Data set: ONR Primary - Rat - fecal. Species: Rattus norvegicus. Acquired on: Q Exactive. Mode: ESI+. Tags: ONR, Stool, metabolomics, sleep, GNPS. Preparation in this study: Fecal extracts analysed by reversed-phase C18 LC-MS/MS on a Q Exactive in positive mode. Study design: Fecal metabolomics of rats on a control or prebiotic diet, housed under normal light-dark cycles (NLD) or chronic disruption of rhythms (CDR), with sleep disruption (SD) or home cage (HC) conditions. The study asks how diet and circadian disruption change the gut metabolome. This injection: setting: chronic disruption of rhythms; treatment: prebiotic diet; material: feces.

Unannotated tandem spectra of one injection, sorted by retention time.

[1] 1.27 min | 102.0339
mass	Relative intensity %
84.9599	100
56.9653	22
71.9522	15
97.0078	11
74.0605	5

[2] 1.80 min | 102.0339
mass	Relative intensity %
84.9599	100
56.9653	21
71.9522	14
97.0077	7
74.0603	4
60.0450	3
60.9582	3

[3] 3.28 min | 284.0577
mass	Relative intensity %
261.0421	100
243.0333	7
262.0460	6
225.0214	5
224.1655	5
187.0052	4
126.9830	3
145.1012	3
84.1029	3
61.9918	3
62.0385	2

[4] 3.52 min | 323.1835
mass	Relative intensity %
323.1830	100
301.0963	17
305.1737	11
259.1693	10
69.0705	10
133.1013	9
121.1013	9
81.0701	9
139.0748	9
149.0604	8
126.0912	8
121.0646	8
93.0702	8
208.9457	7
287.1682	7
69.9206	6

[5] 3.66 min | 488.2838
mass	Relative intensity %
196.1083	100
178.0979	25
345.1451	12
110.0720	10
184.1090	6
180.1026	3

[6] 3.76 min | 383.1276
mass	Relative intensity %
301.1547	100
302.1584	10
273.1605	9
365.1973	3

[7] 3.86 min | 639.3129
mass	Relative intensity %
345.1555	100
224.0662	85
212.0661	57
389.1452	46
514.2291	41
470.2397	18
639.3105	10
337.1493	6
346.1589	6
515.2338	6
225.0685	2

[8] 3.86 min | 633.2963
mass	Relative intensity %
383.1279	100
401.1390	45
508.2127	45
633.3008	22
464.2272	5
224.0609	5
384.1329	5
102.9590	4
571.6418	4
509.2143	4
383.0826	4
286.0915	4
169.8109	3
60.9577	3

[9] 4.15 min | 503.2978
mass	Relative intensity %
84.0810	100
109.1015	97
209.1729	80
292.1611	79
338.7018	69
129.9262	65

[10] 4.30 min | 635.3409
mass	Relative intensity %
331.1630	100
202.0841	41
148.0739	21
327.1682	15
204.0638	13
206.0788	10
332.1663	4
499.1086	3
146.8396	2
79.0441	2

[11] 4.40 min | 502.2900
mass	Relative intensity %
502.2955	100
380.3780	2
131.1071	2
59.9114	1

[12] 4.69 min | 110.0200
mass	Relative intensity %
87.0042	100
67.0546	15
96.0092	10
77.9990	9
88.0044	5
97.0096	4
81.0700	3
90.9478	3
72.9374	3

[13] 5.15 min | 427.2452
mass	Relative intensity %
427.2430	100
159.1170	13
69.0703	12
70.0654	12
105.0702	10
109.1018	10
147.1173	10
67.0548	9
95.0855	8
171.1166	8
145.1015	8
330.8848	8
132.0260	8
183.1155	7
100.0902	7
81.0702	7
149.1324	7
119.0859	7

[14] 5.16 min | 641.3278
mass	Relative intensity %
224.0663	100
337.1499	66
212.0662	40
315.1678	17
349.1505	10
225.0696	5
338.1537	4

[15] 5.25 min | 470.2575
mass	Relative intensity %
447.2420	100
429.2309	30
171.1380	23
448.2447	13
430.2354	3

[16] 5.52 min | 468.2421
mass	Relative intensity %
445.2265	100
427.2157	38
80.9482	26
446.2311	18
184.0735	16
433.2337	15
428.2195	7
463.2347	4
221.1704	2

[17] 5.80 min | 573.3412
mass	Relative intensity %
202.0839	100
315.1678	66
327.1681	31
148.0737	24
146.0578	17
573.3432	11
281.1641	3
203.0863	3
316.1730	3

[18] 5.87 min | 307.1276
mass	Relative intensity %
307.1280	100
159.0396	52
90.9770	5
144.1617	4
271.1190	4
89.0667	3
70.9442	3
94.9745	3

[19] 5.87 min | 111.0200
mass	Relative intensity %
87.0042	100
88.0044	28
77.9991	13
97.0097	13
96.0094	11
89.0022	6
72.9376	3
56.9653	2

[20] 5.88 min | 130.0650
mass	Relative intensity %
130.0653	100
87.0042	85
113.9639	31
88.9529	12
86.0064	11
96.0092	10
88.0758	9
71.9296	4
77.9991	4
72.9375	3
107.9503	3
89.9402	3
74.0967	3
90.9476	2
111.9689	2
127.1534	2

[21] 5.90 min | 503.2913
mass	Relative intensity %
439.2936	100
503.2918	64
324.2289	16
440.2973	11
395.2676	6
485.3599	3

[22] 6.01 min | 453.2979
mass	Relative intensity %
453.2951	100
299.2572	15
199.1701	11
95.0854	11
142.9995	9
363.8987	8
107.0855	7
255.8796	7
118.9606	7
57.0756	5

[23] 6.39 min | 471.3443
mass	Relative intensity %
471.3470	100
300.1725	6
406.2861	5
388.3419	4

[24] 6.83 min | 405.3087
mass	Relative intensity %
405.3087	100
107.0492	10
168.1021	4
64.9777	3
73.0530	2

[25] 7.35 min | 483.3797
mass	Relative intensity %
483.3846	100
331.2602	19
193.1203	15
313.2511	15
321.2768	3
319.2588	2
452.0631	2
64.9780	2

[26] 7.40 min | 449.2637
mass	Relative intensity %
449.2633	100
299.1960	38
267.0086	6
110.8838	5
180.7906	5
154.9098	5
63.0636	5
76.0284	5
56.0380	4

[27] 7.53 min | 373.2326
mass	Relative intensity %
373.2314	100
149.0968	23
355.2627	14
240.2328	7
75.1009	5

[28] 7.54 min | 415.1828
mass	Relative intensity %
347.1961	100
90.9768	11
348.1996	11
373.2356	2
194.7895	2

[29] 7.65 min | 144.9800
mass	Relative intensity %
121.9662	100
62.9295	18
103.9556	11
144.9823	5

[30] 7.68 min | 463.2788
mass	Relative intensity %
463.2792	100
299.1950	34
328.7235	7
146.9523	6
259.1967	6
173.8139	5
76.9319	5
84.1146	5

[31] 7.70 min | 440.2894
mass	Relative intensity %
277.2149	100
90.9766	83
186.0652	74
191.1790	71
119.0854	56

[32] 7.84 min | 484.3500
mass	Relative intensity %
484.3509	100
321.2765	58
349.2129	16
64.9778	4
308.8615	3
420.2168	3
402.4883	2
229.1314	2
53.0295	2

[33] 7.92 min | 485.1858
mass	Relative intensity %
349.2121	100
90.9768	55
420.2059	16
417.1992	15
116.9721	14
243.0527	6
350.2162	5
421.2112	4
447.6812	3
444.2300	3
87.0450	3
417.3813	3
436.6550	3
73.0108	3
314.1536	3
405.0337	3
159.0318	3
63.9733	3

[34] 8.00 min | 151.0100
mass	Relative intensity %
88.0043	100
87.0043	77
97.0096	54
111.0203	22
115.9644	22
113.9638	22
77.9991	17
131.9745	8
78.9989	7
133.9748	6
96.0096	5
99.0136	4
86.0065	4
101.9821	4
138.9802	3
93.0519	3

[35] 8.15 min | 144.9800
mass	Relative intensity %
121.9663	100
62.9295	18
103.9557	10
144.9823	5

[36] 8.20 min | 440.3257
mass	Relative intensity %
440.3268	100
158.0340	25
305.2816	11
336.2706	2
79.0085	2

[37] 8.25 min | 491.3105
mass	Relative intensity %
491.3113	100
341.2432	29
90.9769	15
328.9951	4
82.9452	4
329.0329	3
73.8783	3

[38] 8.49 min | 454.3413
mass	Relative intensity %
454.3419	100
172.0494	16
305.2806	11
213.0883	4
306.2845	1
233.7531	1
319.6729	1

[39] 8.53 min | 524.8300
mass	Relative intensity %
184.8889	100
252.8769	64
320.8636	29
409.0752	8
104.1226	8
517.5547	8
77.0153	6
54.0216	5

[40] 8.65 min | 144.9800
mass	Relative intensity %
121.9662	100
62.9295	17
103.9556	11
144.9823	5

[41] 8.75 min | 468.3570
mass	Relative intensity %
468.3579	100
186.0653	12
305.2806	10
195.9719	4
184.8877	4
128.9524	3
444.4124	3
408.6838	3
448.0459	3
125.9053	3
88.0717	2
150.8367	2

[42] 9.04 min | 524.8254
mass	Relative intensity %
184.8890	100
252.8765	67
320.8645	26
185.8888	6
401.6969	6
375.3703	5
186.8352	5
94.0193	5
116.9109	4
81.0374	4
70.1012	4

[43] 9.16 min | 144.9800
mass	Relative intensity %
121.9663	100
62.9295	19
103.9557	11
144.9824	6

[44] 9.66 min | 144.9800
mass	Relative intensity %
121.9663	100
62.9295	16
103.9556	12
144.9823	6

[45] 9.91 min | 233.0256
mass	Relative intensity %
104.0083	100
87.9773	50
147.0143	10
105.0035	9
174.1287	7
128.1022	6
90.9629	6
87.8846	6
200.2039	5
57.9052	5

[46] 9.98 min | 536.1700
mass	Relative intensity %
299.0616	100
167.0557	43
91.0575	24
149.0452	19
344.9772	15
281.0503	13
300.0622	12
73.0472	12
195.9708	8
239.0951	8
415.0368	8
359.0288	7
223.0633	6
263.9569	6
225.0436	5
283.0308	4
221.0853	4
331.9463	3

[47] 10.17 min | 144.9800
mass	Relative intensity %
121.9663	100
62.9295	18
103.9556	11
144.9823	6

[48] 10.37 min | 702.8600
mass	Relative intensity %
226.9517	100
158.9640	63
90.9768	37
362.9271	6
294.9360	5
290.8387	4
620.6789	4
164.1463	4
102.8661	3
212.9861	3

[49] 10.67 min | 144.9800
mass	Relative intensity %
121.9662	100
62.9295	18
103.9556	12
144.9822	6

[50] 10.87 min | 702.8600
mass	Relative intensity %
226.9521	100
90.9767	64
158.9640	59
362.9276	8
508.2218	5
548.9449	5
294.9381	5
77.9507	4

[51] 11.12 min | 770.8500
mass	Relative intensity %
226.9519	100
158.9640	55
90.9769	51
387.9518	8
477.3626	7
51.9977	5

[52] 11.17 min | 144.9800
mass	Relative intensity %
121.9663	100
62.9295	17
103.9557	11
144.9823	6

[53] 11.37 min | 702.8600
mass	Relative intensity %
226.9517	100
158.9641	66
90.9767	63
362.9286	8
186.9888	5
54.0243	4
56.9933	4

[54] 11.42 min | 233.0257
mass	Relative intensity %
104.0084	100
87.9770	66
147.0141	25
105.0042	12
208.1622	8
174.1280	7

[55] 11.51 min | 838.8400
mass	Relative intensity %
226.9518	100
158.9643	39
90.9769	37
206.9429	11
345.6819	9
349.0584	9
724.4901	9
583.3618	8
435.9655	8
248.7528	8
80.8793	7

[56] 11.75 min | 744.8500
mass	Relative intensity %
200.9523	100
64.9779	64
336.9269	34
90.9764	6
158.9645	4
226.9516	3
404.9133	3
505.7560	2

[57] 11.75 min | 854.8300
mass	Relative intensity %
174.9534	100
200.9521	48
64.9779	45
310.9277	35
242.9403	25
378.9163	19
158.9646	8
446.9043	8
90.9769	8
226.9539	4
638.9713	4
646.8214	4
97.1262	3

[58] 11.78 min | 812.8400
mass	Relative intensity %
200.9525	100
64.9778	44
336.9274	23
90.9768	12
226.9519	10
158.9643	9
404.9161	9
472.9034	2

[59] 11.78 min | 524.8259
mass	Relative intensity %
184.8891	100
252.8765	74
320.8635	37
185.8891	6
388.8510	3
253.8759	3
321.8648	2

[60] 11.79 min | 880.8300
mass	Relative intensity %
200.9523	100
64.9778	39
336.9271	23
90.9767	17
158.9643	13
404.9145	10
226.9517	9

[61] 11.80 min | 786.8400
mass	Relative intensity %
174.9532	100
200.9525	52
310.9283	36
64.9778	34
378.9161	29
242.9410	26
90.9767	10
226.9522	8
443.9133	6
598.9175	6
446.9017	6
127.0170	5
94.9093	5
97.1269	5
57.9268	4

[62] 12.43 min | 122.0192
mass	Relative intensity %
122.0194	100
84.9599	29
62.9296	20
97.0077	19
102.9704	6
78.9972	5
103.9556	2
60.9869	2
104.0085	2
95.0493	1
80.9309	1
93.0699	1
79.0181	1
116.9662	1
63.0695	1
